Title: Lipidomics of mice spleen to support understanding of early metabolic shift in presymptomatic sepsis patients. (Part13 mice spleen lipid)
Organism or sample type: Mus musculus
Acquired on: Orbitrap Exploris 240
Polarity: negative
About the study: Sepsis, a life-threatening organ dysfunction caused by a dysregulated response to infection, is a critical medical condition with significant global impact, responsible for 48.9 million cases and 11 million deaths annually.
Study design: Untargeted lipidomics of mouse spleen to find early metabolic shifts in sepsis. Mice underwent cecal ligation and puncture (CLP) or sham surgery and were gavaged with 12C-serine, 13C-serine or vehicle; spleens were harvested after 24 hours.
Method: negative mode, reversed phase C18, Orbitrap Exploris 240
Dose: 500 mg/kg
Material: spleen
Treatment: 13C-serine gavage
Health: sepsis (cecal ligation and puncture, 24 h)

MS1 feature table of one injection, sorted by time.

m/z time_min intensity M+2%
828.155 5.97 2.0e5 -
915.015 5.97 1.9e5 -
802.122 5.98 4.9e5 -
671.099 5.98 3.9e5 -
876.040 5.98 3.2e5 -
909.090 5.98 2.8e5 -
905.978 5.98 2.8e5 66
866.008 5.98 2.7e5 -
868.532 5.98 2.3e5 -
914.013 5.98 2.1e5 -
902.113 5.98 1.9e5 -
815.139 5.99 4.0e5 -
833.035 5.99 3.3e5 -
341.049 5.99 2.9e5 -
826.062 5.99 1.8e5 -
1069.101 6.04 2.1e5 68
955.122 6.05 6.0e5 33
217.866 6.05 2.0e5 -
856.040 6.06 1.6e6 41
864.070 6.06 1.4e6 83
854.042 6.06 1.3e6 -
846.011 6.06 3.9e5 57
844.014 6.06 2.5e5 -
880.121 6.06 2.3e5 -
817.151 6.07 5.7e5 54
874.100 6.07 5.7e5 51
878.124 6.07 3.0e5 -
829.114 6.07 2.2e5 -
893.552 6.07 1.7e5 -
828.561 6.08 3.1e5 -
918.547 6.09 7.3e5 19
1027.115 6.09 3.3e5 -
996.045 6.09 2.7e5 -
986.535 6.09 2.6e5 -
683.172 6.10 8.9e5 55
773.206 6.10 5.5e5 44
980.516 6.10 4.3e5 -
963.069 6.10 3.2e5 -
921.179 6.10 2.7e5 -
900.575 6.10 2.7e5 -
1018.084 6.13 4.4e5 -
785.517 6.13 4.0e5 -
945.204 6.14 1.2e6 -
989.209 6.14 8.0e5 60
923.105 6.14 4.0e5 -
997.161 6.14 3.8e5 92
745.503 6.14 3.1e5 -
736.491 6.15 7.6e5 -
201.071 6.15 5.2e5 -
972.097 6.15 4.1e5 -
820.511 6.15 3.4e5 -
979.079 6.15 3.3e5 -
975.096 6.15 2.6e5 -
859.206 6.15 2.1e5 -
298.047 6.16 8.7e5 -
203.074 6.16 7.3e5 -
299.044 6.16 7.0e5 -
784.513 6.16 4.9e5 -
921.104 6.16 4.6e5 -
953.177 6.16 3.3e5 -
219.307 6.16 3.3e5 -
339.199 6.16 2.5e5 -
219.301 6.16 2.2e5 -
902.215 6.17 6.6e5 -
911.195 6.17 5.9e5 99
243.053 6.17 3.9e5 -
960.132 6.17 3.7e5 -
993.099 6.17 3.2e5 -
219.557 6.17 3.1e5 -
991.101 6.17 3.0e5 -
1019.083 6.17 3.0e5 -
938.211 6.17 2.7e5 -
581.140 6.17 2.6e5 -
227.494 6.17 2.5e5 -
803.104 6.18 1.2e6 63
953.121 6.18 8.2e5 -
931.134 6.18 7.7e5 59
655.158 6.18 4.3e5 -
1017.085 6.18 4.1e5 -
997.047 6.18 3.6e5 -
980.134 6.18 3.4e5 -
922.105 6.19 3.6e5 -
924.104 6.19 3.5e5 -
934.128 6.19 3.3e5 -
857.208 6.19 3.1e5 -
957.131 6.19 2.1e5 -
248.900 6.19 1.7e5 -
1007.147 6.20 2.6e5 -
825.552 6.20 2.6e5 -
1026.113 6.21 2.9e5 -
921.178 6.21 2.0e5 -
954.178 6.21 1.9e5 -
1016.085 6.22 4.5e5 -
863.162 6.22 3.1e5 60
823.549 6.23 1.0e6 -
971.101 6.23 8.0e5 -
1020.083 6.23 2.4e5 -
994.047 6.24 6.6e5 -
996.045 6.24 4.3e5 -
980.078 6.24 3.2e5 -
998.043 6.24 2.1e5 -
981.077 6.25 4.5e5 -
983.078 6.25 2.8e5 -
769.148 6.27 3.2e5 -
995.047 6.28 4.8e5 -
742.155 6.28 4.5e5 -
771.517 6.28 4.1e5 -
249.978 6.28 2.7e5 -
599.118 6.29 3.9e5 -
803.143 6.30 1.0e6 -
639.127 6.30 8.6e5 39
772.147 6.30 5.3e5 -
774.068 6.30 4.4e5 -
389.076 6.30 3.3e5 -
831.044 6.30 2.9e5 -
1368.351 6.31 1.3e6 102
755.174 6.31 9.1e5 -
768.188 6.31 4.2e5 47
857.056 6.31 3.6e5 -
833.040 6.31 3.3e5 -
743.154 6.31 2.9e5 -
235.926 6.31 2.7e5 -
766.095 6.31 2.5e5 -
508.876 6.31 2.5e5 -
767.095 6.31 2.3e5 -
834.115 6.31 2.1e5 -
771.187 6.31 1.8e5 -
378.918 6.31 1.7e5 -
765.096 6.31 1.7e5 -
775.067 6.32 4.8e5 40
813.192 6.32 4.0e5 -
720.107 6.32 2.5e5 -
843.150 6.32 2.3e5 -
773.204 6.32 2.2e5 -
754.178 6.32 2.1e5 -
1420.260 6.32 2.0e5 -
854.054 6.32 1.7e5 -
1367.350 6.33 9.2e5 -
756.175 6.33 8.3e5 -
771.146 6.33 7.1e5 -
773.144 6.33 5.7e5 -
773.069 6.33 5.4e5 -
816.070 6.33 4.1e5 -
817.072 6.33 3.5e5 -
417.071 6.33 3.5e5 -
744.151 6.33 3.0e5 -
806.042 6.33 2.5e5 -
841.070 6.33 2.0e5 -
1092.494 6.33 1.7e5 -
894.156 6.34 1.5e6 -
895.155 6.34 1.4e6 28
894.547 6.34 7.9e5 -
871.533 6.34 7.7e5 -
804.103 6.34 3.8e5 -
868.047 6.34 3.3e5 93
849.119 6.34 3.1e5 -
850.119 6.34 2.8e5 -
878.076 6.34 2.6e5 -
944.021 6.35 4.4e5 69
956.517 6.35 4.2e5 -
843.542 6.35 3.3e5 -
930.133 6.35 2.7e5 -
806.103 6.35 2.0e5 -
933.125 6.36 1.3e6 57
952.051 6.36 1.0e6 107
962.072 6.36 7.9e5 50
1009.129 6.36 4.9e5 62
853.134 6.36 4.3e5 -
942.022 6.36 3.8e5 -
854.134 6.36 3.8e5 -
803.101 6.36 3.6e5 -
1028.049 6.36 3.1e5 -
808.513 6.36 2.6e5 -
929.132 6.36 2.3e5 -
979.077 6.36 1.9e5 -
786.511 6.36 1.8e5 -
855.132 6.37 4.8e5 -
880.153 6.37 4.0e5 68
812.544 6.37 3.7e5 -
816.532 6.37 2.6e5 -
877.129 6.37 2.6e5 -
956.149 6.37 1.8e5 -
1007.148 6.38 4.1e5 -
1031.047 6.38 1.8e5 -
784.513 6.39 3.2e5 -
1012.122 6.39 1.9e5 -
879.127 6.39 1.8e5 -
932.148 6.41 3.1e5 -
207.837 6.41 2.7e5 -
712.492 6.41 2.7e5 -
878.128 6.41 2.0e5 -
968.172 6.41 1.7e5 -
1083.147 6.41 1.7e5 -
256.955 6.42 4.9e5 -
493.242 6.42 2.5e5 -
341.049 6.42 2.4e5 -
219.845 6.43 6.1e5 -
210.950 6.43 5.8e5 -
221.025 6.43 2.9e5 -
205.840 6.43 2.9e5 -
873.159 6.43 1.7e5 -
221.842 6.44 3.8e5 -
215.868 6.44 2.4e5 -
299.002 6.45 2.3e5 -
770.149 6.45 1.7e5 -
769.149 6.46 2.2e5 -
979.133 6.48 2.4e5 -
834.118 6.49 4.4e5 -
842.070 6.49 3.6e5 -
832.122 6.49 2.4e5 -
869.554 6.50 1.1e6 -
863.163 6.50 7.5e5 -
774.144 6.50 3.0e5 -
830.496 6.50 2.3e5 -
720.108 6.50 2.0e5 -
774.069 6.51 1.2e6 -
816.071 6.51 8.3e5 -
864.163 6.51 6.7e5 -
842.146 6.51 4.8e5 -
806.040 6.51 4.3e5 -
833.042 6.51 4.1e5 -
815.032 6.51 3.5e5 -
203.074 6.53 8.2e5 -
832.092 6.53 7.7e5 -
817.071 6.53 7.3e5 -
826.101 6.53 6.5e5 -
841.071 6.53 6.1e5 -
879.076 6.53 5.1e5 -
876.575 6.54 9.3e5 -
773.143 6.54 8.3e5 -
753.155 6.54 5.9e5 -
773.068 6.55 1.6e6 -
775.065 6.55 1.3e6 37
567.089 6.55 1.3e6 -
611.132 6.55 1.0e6 -
868.048 6.55 9.2e5 -
754.177 6.55 6.6e5 -
781.068 6.55 5.6e5 -
1420.262 6.55 5.2e5 -
843.149 6.55 4.6e5 -
896.085 6.55 3.5e5 -
227.492 6.55 2.4e5 -
869.048 6.56 9.3e5 -
771.145 6.56 7.3e5 -
612.134 6.56 6.7e5 -
783.100 6.56 6.4e5 -
831.044 6.56 6.1e5 -
766.095 6.56 6.1e5 -
201.071 6.56 5.7e5 -
742.156 6.56 5.2e5 -
613.130 6.56 4.5e5 -
759.171 6.56 3.7e5 -
594.043 6.57 1.1e6 -
750.164 6.57 8.3e5 -
849.119 6.57 6.4e5 54
877.578 6.57 5.3e5 -
800.544 6.57 5.2e5 -
880.076 6.57 5.0e5 -
768.189 6.57 4.3e5 -
569.088 6.57 3.7e5 -
796.512 6.57 3.6e5 -
751.160 6.58 1.2e6 -
1423.261 6.58 7.4e5 -
524.080 6.59 4.9e5 -
568.088 6.59 3.6e5 -
1009.147 6.60 4.8e5 -
592.195 6.60 4.3e5 -
593.171 6.61 1.3e6 -
207.837 6.61 4.1e5 -
205.840 6.61 3.2e5 -
788.543 6.62 3.2e5 -
593.333 6.62 2.2e5 -
569.195 6.63 8.1e5 -
440.889 6.63 4.8e5 -
599.228 6.63 4.7e5 -
603.224 6.63 4.5e5 -
544.194 6.63 4.2e5 -
597.304 6.63 3.5e5 -
563.334 6.63 3.3e5 -
252.927 6.63 2.2e5 -
246.852 6.63 1.9e5 -
638.833 6.63 1.8e5 -
217.866 6.64 6.4e5 -
880.213 6.64 3.9e5 -
508.876 6.64 2.5e5 -
624.206 6.64 2.4e5 -
229.874 6.64 2.3e5 -
570.846 6.64 2.1e5 -
226.966 6.64 1.9e5 -
248.900 6.64 1.8e5 -
311.169 6.66 1.3e6 -
486.280 6.66 1.2e6 9
325.184 6.66 1.2e6 -
530.270 6.66 1.1e6 10
485.273 6.66 8.6e5 -
242.943 6.66 6.0e5 -
288.936 6.66 5.5e5 -
352.853 6.66 4.5e5 -
205.988 6.66 3.4e5 -
310.931 6.66 3.4e5 -
248.960 6.66 3.3e5 -
372.901 6.66 3.2e5 -
519.327 6.66 3.1e5 -
309.174 6.66 2.5e5 -
248.849 6.66 2.0e5 -
529.280 6.66 1.7e5 -
249.978 6.67 1.5e6 -
239.949 6.67 1.4e6 36
421.226 6.67 1.3e6 -
602.222 6.67 1.3e6 -
225.897 6.67 1.3e6 -
566.247 6.67 1.2e6 25
235.926 6.67 1.2e6 -
215.868 6.67 9.6e5 -
560.211 6.67 6.8e5 -
953.122 6.67 6.7e5 100
339.200 6.67 6.6e5 -
887.671 6.67 6.0e5 -
297.153 6.67 5.3e5 -
609.258 6.67 4.9e5 -
554.222 6.67 4.8e5 -
265.148 6.67 4.5e5 -
229.921 6.67 4.4e5 -
420.841 6.67 4.4e5 -
227.894 6.67 4.1e5 -
931.678 6.67 4.1e5 -
563.228 6.67 3.8e5 -
469.781 6.67 3.4e5 -
620.282 6.67 3.4e5 -
231.918 6.67 3.3e5 -
231.932 6.67 3.0e5 -
579.224 6.67 2.5e5 -
361.889 6.67 2.4e5 -
367.906 6.67 2.4e5 -
343.994 6.67 2.3e5 -
561.225 6.67 2.3e5 -
307.937 6.67 2.2e5 -
500.784 6.67 2.1e5 -
562.229 6.67 2.0e5 -
604.220 6.67 2.0e5 -
293.179 6.67 1.9e5 -
941.577 6.67 1.8e5 -
299.919 6.67 1.7e5 -
353.200 6.67 1.7e5 -
531.350 6.68 1.4e6 8
544.350 6.68 3.7e5 -
530.353 6.68 3.4e5 -
277.184 6.68 3.1e5 -
575.357 6.68 2.9e5 -
239.903 6.68 2.3e5 -
291.200 6.68 2.1e5 -
221.025 6.69 1.5e6 -
545.346 6.69 8.4e5 -
514.275 6.69 5.2e5 -
969.173 6.69 3.9e5 27
305.215 6.69 1.8e5 -
590.333 6.70 6.9e5 -
879.125 6.70 3.8e5 28
967.173 6.70 3.4e5 -
885.549 6.70 2.9e5 -
371.066 6.70 2.3e5 -
314.078 6.70 2.1e5 -
208.977 6.70 1.9e5 -
240.059 6.70 1.9e5 -
737.537 6.71 9.6e5 39
892.488 6.71 3.6e5 -
239.060 6.72 1.3e6 -
764.555 6.72 3.1e5 -
877.215 6.73 1.0e6 -
297.047 6.73 2.8e5 -
1013.496 6.73 2.4e5 20
961.483 6.73 1.8e5 36
877.524 6.74 9.5e5 17
879.214 6.74 7.4e5 -
945.510 6.74 4.8e5 17
883.540 6.74 4.6e5 -
799.526 6.74 3.2e5 -
805.524 6.74 2.7e5 32
893.493 6.74 2.5e5 39
831.527 6.74 1.9e5 -
491.359 6.74 1.8e5 -
863.535 6.74 1.7e5 -
861.546 6.74 1.7e5 -
1450.133 6.75 1.9e5 67
960.476 6.75 1.7e5 -
962.079 6.77 5.3e5 69
976.132 6.77 3.6e5 72
881.212 6.77 2.0e5 -
800.139 6.77 1.8e5 -
909.550 6.79 8.1e5 19
803.195 6.79 3.2e5 58
854.135 6.79 2.2e5 57
853.135 6.79 2.1e5 -
933.127 6.80 5.4e5 64
952.050 6.80 2.5e5 93
799.137 6.81 2.0e5 -
738.507 6.82 1.1e6 17
918.547 6.82 7.5e5 -
210.950 6.83 9.2e5 -
980.518 6.83 4.6e5 27
